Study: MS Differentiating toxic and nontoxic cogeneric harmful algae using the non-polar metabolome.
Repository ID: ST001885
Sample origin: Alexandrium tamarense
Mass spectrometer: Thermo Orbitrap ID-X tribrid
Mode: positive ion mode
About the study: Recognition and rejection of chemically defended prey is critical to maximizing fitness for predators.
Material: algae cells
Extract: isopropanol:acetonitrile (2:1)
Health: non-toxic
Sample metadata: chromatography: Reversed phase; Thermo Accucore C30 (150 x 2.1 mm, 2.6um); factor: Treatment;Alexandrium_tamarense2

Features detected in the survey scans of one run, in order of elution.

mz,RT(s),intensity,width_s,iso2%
906.718,382,1.0e6,6,-
1048.818,382,9.3e5,7,39
836.640,382,9.3e5,5,-
964.724,383,1.9e6,8,-
1034.802,383,1.4e6,6,-
747.625,383,2.1e6,5,11
992.755,383,8.1e5,4,-
672.593,384,2.6e6,4,8
906.661,384,2.4e6,4,23
1254.866,384,1.8e6,4,25
883.585,384,1.2e6,4,21
1166.787,384,1.1e6,4,39
948.708,384,8.9e5,4,24
478.389,384,1.8e6,40,-
866.630,384,1.5e6,4,22
842.687,384,1.3e6,6,-
800.604,384,9.0e5,3,-
967.579,385,4.4e6,3,21
1022.745,385,9.4e5,13,-
1092.738,385,5.3e6,3,27
1070.823,385,1.5e6,4,26
880.724,385,1.5e6,4,19
788.661,385,1.2e6,4,-
990.739,385,1.0e6,5,-
1046.745,385,9.8e5,19,-
1060.818,385,8.3e5,4,-
762.709,386,1.7e6,3,24
857.648,386,1.6e6,3,18
952.703,386,1.1e6,4,-
906.740,386,9.3e5,3,-
697.586,387,3.6e6,3,10
852.693,387,3.4e6,4,13
720.662,387,2.4e6,4,15
854.630,387,1.7e6,4,20
883.664,387,1.4e6,3,-
788.724,387,8.8e5,4,-
1160.003,387,6.0e6,3,30
832.241,387,2.7e6,4,41
878.708,387,2.6e6,4,-
723.601,387,2.2e6,3,9
746.677,387,1.5e6,3,12
1380.913,387,9.7e5,5,40
936.729,387,8.1e5,4,-
1155.047,388,2.6e6,3,25
872.698,388,2.5e6,4,15
551.503,388,2.4e6,4,-
960.786,388,1.4e6,4,15
974.802,388,1.2e6,4,-
852.671,388,9.0e5,10,-
890.708,388,5.8e6,4,16
920.698,388,1.3e6,15,-
1094.754,388,1.2e6,4,27
1181.063,389,5.9e6,3,34
878.687,389,2.1e6,5,-
371.316,389,2.0e6,19,-
946.713,389,1.6e6,16,-
642.525,389,1.2e6,3,-
640.588,389,1.1e6,4,-
313.274,389,2.2e6,4,-
339.289,389,1.6e6,4,-
896.698,389,1.5e6,6,-
710.593,389,1.5e6,3,-
595.530,389,1.3e6,3,-
865.696,389,9.9e5,9,-
1006.750,389,7.4e5,12,-
922.714,390,4.0e6,8,16
743.559,390,3.6e6,4,14
916.724,390,1.9e6,4,-
542.514,390,1.8e6,4,-
1104.063,390,1.8e6,3,31
902.687,390,1.7e6,15,-
974.744,390,8.9e5,9,-
596.645,390,3.1e6,5,10
1010.802,390,2.3e6,4,-
610.661,390,2.1e6,4,-
525.488,390,2.0e6,4,-
1024.818,390,1.7e6,4,-
736.609,390,1.7e6,4,-
535.556,390,1.3e6,3,-
766.635,390,1.0e6,4,-
704.583,390,8.0e5,3,-
638.572,391,5.0e6,4,7
648.593,391,3.5e6,4,12
790.656,391,1.8e6,4,-
838.677,391,1.3e6,4,-
1238.050,391,1.3e6,3,27
968.755,391,9.6e5,3,-
570.546,391,7.4e5,5,-
864.693,391,1.7e6,8,-
643.527,391,1.4e6,4,-
769.574,391,9.7e5,4,-
934.770,392,9.1e5,6,28
662.572,393,6.0e6,4,10
904.724,393,1.7e6,3,-
895.621,393,1.7e6,4,28
918.698,393,1.6e6,3,-
878.687,393,1.4e6,3,-
792.614,393,1.3e6,4,17
678.567,393,1.3e6,3,-
856.703,393,1.3e6,4,-
990.668,393,1.2e6,4,23
881.626,393,1.1e6,2,-
903.691,393,1.1e6,13,-
667.527,393,8.7e5,3,-
791.659,393,7.9e5,6,-
908.755,393,7.7e5,3,-
1254.866,393,3.7e6,3,34
876.672,393,1.6e6,13,-
1116.771,394,2.8e6,3,24
1355.805,394,1.8e6,4,27
1372.832,394,1.5e6,4,30
742.656,394,9.2e5,3,-
950.723,394,4.8e6,3,23
885.600,394,3.6e6,3,19
840.671,394,2.0e6,4,-
826.713,394,1.6e6,4,-
907.656,394,9.3e5,3,-
943.738,394,8.7e5,6,-
973.509,394,8.6e5,4,-
978.776,394,7.8e5,5,-
758.609,394,7.5e5,11,-
868.645,395,2.9e6,3,22
964.739,395,2.5e6,3,-
892.645,395,1.6e6,4,-
852.672,395,9.0e5,5,-
726.640,395,2.3e6,3,11
728.583,395,1.7e6,3,-
703.564,395,1.4e6,5,-
675.604,395,1.1e6,4,-
964.724,395,8.3e5,6,-
804.614,396,4.0e6,4,14
942.739,396,2.4e6,8,-
972.729,396,1.5e6,10,-
1194.785,396,1.1e6,4,32
944.755,396,5.5e6,3,19
921.679,396,2.5e6,3,21
856.645,396,2.1e6,3,-
1012.818,396,1.4e6,7,17
972.786,396,1.0e6,3,-
762.625,396,9.2e5,4,-
748.567,397,1.2e6,5,19
551.504,398,5.5e6,4,8
568.530,398,4.6e6,4,7
638.608,398,2.9e6,3,7
478.389,398,2.4e6,10,-
596.561,398,2.4e6,4,-
652.624,398,1.4e6,3,-
680.583,398,1.2e6,4,-
573.486,398,1.0e6,3,-
971.695,398,3.6e6,3,22
928.760,398,2.0e6,3,-
903.563,399,4.0e6,4,-
822.682,399,1.7e6,4,16
1386.848,399,1.5e6,3,35
1369.821,399,1.5e6,3,42
877.675,399,1.0e6,11,-
997.711,399,9.7e5,3,-
1026.833,399,9.2e5,6,-
883.643,399,8.0e5,4,-
932.733,399,7.4e5,3,-
1076.849,399,5.3e6,3,31
798.640,399,4.1e6,6,22
1020.787,399,1.9e6,3,-
1250.917,399,1.6e6,3,40
854.687,399,1.2e6,8,-
1200.902,399,7.5e5,3,36
800.604,400,5.3e6,4,-
879.691,400,3.7e6,7,-
1582.138,400,3.1e6,3,57
730.598,400,2.3e6,3,-
906.718,400,2.3e6,9,-
898.714,400,2.0e6,8,-
862.714,400,1.3e6,4,-
1092.771,400,1.1e6,4,-
906.776,400,1.1e6,4,-
908.698,400,9.2e5,6,-
970.771,400,7.3e5,8,-
847.574,400,1.6e6,3,-
688.588,400,1.5e6,3,-
1099.709,400,1.4e6,4,22
618.525,400,1.3e6,3,-
973.732,400,1.1e6,10,-
756.614,400,1.1e6,3,-
818.630,401,1.0e6,4,20
772.573,401,8.7e5,3,-
794.630,401,8.0e5,3,-
878.687,401,5.8e6,7,-
598.577,401,3.7e6,3,-
910.692,401,3.5e6,3,-
934.692,401,2.6e6,3,26
1120.769,401,2.6e6,3,-
692.583,401,2.5e6,3,14
801.607,401,2.2e6,4,-
740.640,401,1.7e6,3,-
899.717,401,1.4e6,7,-
806.687,401,1.4e6,3,-
784.624,401,1.3e6,6,-
911.617,401,1.3e6,3,-
766.656,401,1.0e6,3,54
864.693,401,8.8e5,3,-
894.661,402,3.9e6,4,26
952.739,402,3.8e6,3,-
906.260,402,2.8e6,3,56
976.739,402,2.3e6,3,22
966.755,402,2.2e6,3,-
990.755,402,1.5e6,3,-
994.723,402,1.5e6,4,38
872.698,402,1.2e6,8,-
910.714,402,1.1e6,7,-
698.572,402,7.9e5,3,-
976.756,402,7.6e5,7,-
806.630,403,5.0e6,3,21
948.729,403,3.9e6,8,20
742.598,403,3.2e6,3,-
975.621,403,3.0e6,4,-
974.673,403,2.0e6,6,20
1332.913,403,1.2e6,3,-
988.689,403,1.0e6,5,-
1777.356,403,9.2e5,4,-
909.551,403,8.8e5,4,-
173.448,403,8.3e5,6,-
1799.290,404,2.4e6,3,102
782.645,404,1.9e6,5,31
1778.359,404,1.6e6,4,-
1502.984,404,1.3e6,3,46
1824.450,404,1.1e6,2,105
768.614,404,9.7e5,3,-
1289.864,404,7.9e5,3,-
934.711,404,5.1e6,5,-
1761.403,404,2.7e6,3,64
593.598,404,2.6e6,4,-
1787.419,404,1.7e6,2,61
694.719,404,1.1e6,3,-
884.698,404,1.0e6,3,-
1047.818,404,8.1e5,4,-
936.786,405,6.1e6,4,21
664.588,405,2.0e6,3,-
968.756,405,1.9e6,7,-
882.718,405,1.5e6,9,-
801.607,405,1.4e6,3,-
1122.785,405,1.4e6,3,-
977.627,405,8.0e5,5,-
812.698,405,4.9e6,4,18
962.802,405,4.6e6,4,21
950.802,405,4.4e6,4,23
1020.738,405,9.7e5,3,-
680.703,405,8.3e5,4,-
976.818,406,3.0e6,6,23
1382.929,406,2.7e6,4,42
910.693,406,2.2e6,2,-
814.619,406,1.1e6,3,-
820.703,406,1.0e6,4,-
1150.886,406,8.6e5,3,-
1094.787,406,6.4e6,3,31
924.729,406,2.3e6,12,-
887.616,406,2.1e6,3,-
960.729,406,9.9e5,4,-
966.755,407,5.9e6,3,-
880.703,407,5.3e6,7,-
906.740,407,5.2e6,3,-
904.703,407,4.8e6,13,-
870.661,407,4.6e6,4,-
880.724,407,2.5e6,3,-
844.645,407,1.5e6,4,-
854.687,407,1.3e6,4,-
804.672,407,1.3e6,10,-
1797.303,407,1.2e6,3,98
1005.795,407,9.9e5,5,-
1018.807,407,9.3e5,4,-
719.559,407,7.8e5,3,-
978.755,407,5.9e6,3,-
988.818,407,5.4e6,3,22
974.744,407,4.0e6,7,-
936.707,407,2.0e6,4,-
1192.932,407,1.6e6,3,34
988.739,407,1.4e6,3,-
913.632,407,1.4e6,3,-
857.706,407,1.3e6,13,-
173.449,407,1.3e6,4,-
959.687,407,1.2e6,4,31
1823.320,407,1.1e6,3,-
971.773,407,8.9e5,4,-
950.781,407,8.7e5,5,-
740.640,407,8.6e5,4,-
970.807,407,7.8e5,3,-
937.631,408,4.7e6,4,-
992.770,408,3.6e6,3,-
896.677,408,3.5e6,4,34
766.656,408,1.4e6,4,-
1847.319,408,1.3e6,3,76
1282.897,408,1.1e6,4,-
647.459,408,8.4e5,3,-
934.740,408,8.3e5,4,-
914.745,409,4.0e6,2,35
926.745,409,2.9e6,4,16
1014.833,409,2.9e6,3,-
1002.833,409,2.8e6,4,-
1028.849,409,1.6e6,3,-
1254.866,409,1.6e6,3,-
976.797,409,9.5e5,8,-
750.559,409,7.6e5,9,-
782.630,409,7.4e5,3,-
856.703,409,2.9e6,12,-
808.645,409,1.8e6,3,86
909.737,409,1.6e6,5,-
1149.758,409,1.5e6,3,-
848.698,409,1.3e6,6,-
822.719,409,1.2e6,4,-
874.714,409,1.1e6,11,-
836.698,409,1.0e6,4,-
1214.894,409,1.0e6,3,-
1020.823,409,1.0e6,3,-
848.734,409,1.0e6,5,-
508.545,409,9.5e5,3,-
994.771,410,6.1e6,7,20
884.734,410,4.1e6,4,-
1170.818,410,3.7e6,3,28
976.760,410,2.8e6,6,-
1078.865,410,1.5e6,3,37
786.640,410,1.5e6,6,-
1090.864,410,1.1e6,3,-
1044.771,410,5.8e6,4,28
764.640,410,3.4e6,4,66
668.583,410,2.5e6,3,-
1064.849,410,2.1e6,4,36
619.527,410,2.0e6,3,-
579.535,410,1.6e6,3,-
1216.066,410,1.5e6,2,-
1021.791,410,1.5e6,6,-
738.625,410,1.2e6,3,-
911.674,410,1.2e6,4,-
1006.807,410,8.8e5,4,-
1008.765,410,8.0e5,4,-
889.632,411,3.5e6,3,-
640.588,411,1.9e6,4,-
1211.110,411,1.4e6,2,-
796.645,411,1.2e6,3,-
955.700,411,1.2e6,6,36
980.278,411,4.7e6,4,64
913.710,411,3.2e6,3,-
537.572,411,2.9e6,4,-
1070.787,411,1.8e6,3,-
886.713,411,1.8e6,6,-
624.677,411,1.4e6,3,-
796.703,411,1.4e6,3,-
1752.321,411,1.3e6,3,-
1024.854,411,1.1e6,3,-
940.738,411,1.0e6,4,-
1054.828,411,9.0e5,8,-
638.692,411,8.2e5,3,-
872.677,412,4.5e6,3,-
954.776,412,3.4e6,3,96
846.661,412,2.9e6,4,14
1026.776,412,2.8e6,7,-
956.734,412,2.5e6,11,-
834.682,412,2.2e6,4,-
835.686,412,2.0e6,3,-
860.698,412,1.4e6,5,-
941.742,412,1.1e6,3,-
770.687,412,1.1e6,3,-
904.760,412,1.0e6,5,-
978.776,412,8.9e5,8,-
760.624,412,7.6e5,13,-
870.740,412,3.0e6,4,-
1801.335,412,1.9e6,3,80
832.703,412,1.5e6,8,-
961.768,412,1.4e6,6,-
990.755,412,1.4e6,4,-
830.666,412,1.1e6,3,-
1851.350,413,2.8e6,3,93
553.519,413,2.6e6,3,-
1148.801,413,2.2e6,4,38
173.449,413,1.5e6,8,-
1178.866,413,1.2e6,4,-
1196.834,413,9.4e5,3,-
1308.913,413,8.9e5,4,-
572.561,413,8.0e5,3,-
977.800,413,8.0e5,10,-
1828.354,413,7.5e5,3,-
850.713,414,6.2e6,3,20
882.719,414,5.9e6,6,-
1022.754,414,5.7e6,4,23
939.647,414,4.7e6,4,-
916.739,414,4.6e6,4,-
570.546,414,4.1e6,3,-
830.687,414,4.1e6,6,-
908.734,414,3.4e6,15,-
640.624,414,2.6e6,3,-
656.583,414,2.1e6,4,-
961.703,414,2.1e6,4,-
1027.779,414,2.0e6,7,-
946.692,414,2.0e6,3,-
826.713,414,1.4e6,4,-
936.756,414,1.3e6,6,-
694.598,414,1.2e6,3,-
888.708,414,1.0e6,2,-
931.780,414,9.6e5,4,-
898.750,414,9.4e5,4,-
900.765,414,9.2e5,5,-
807.691,414,9.1e5,3,-
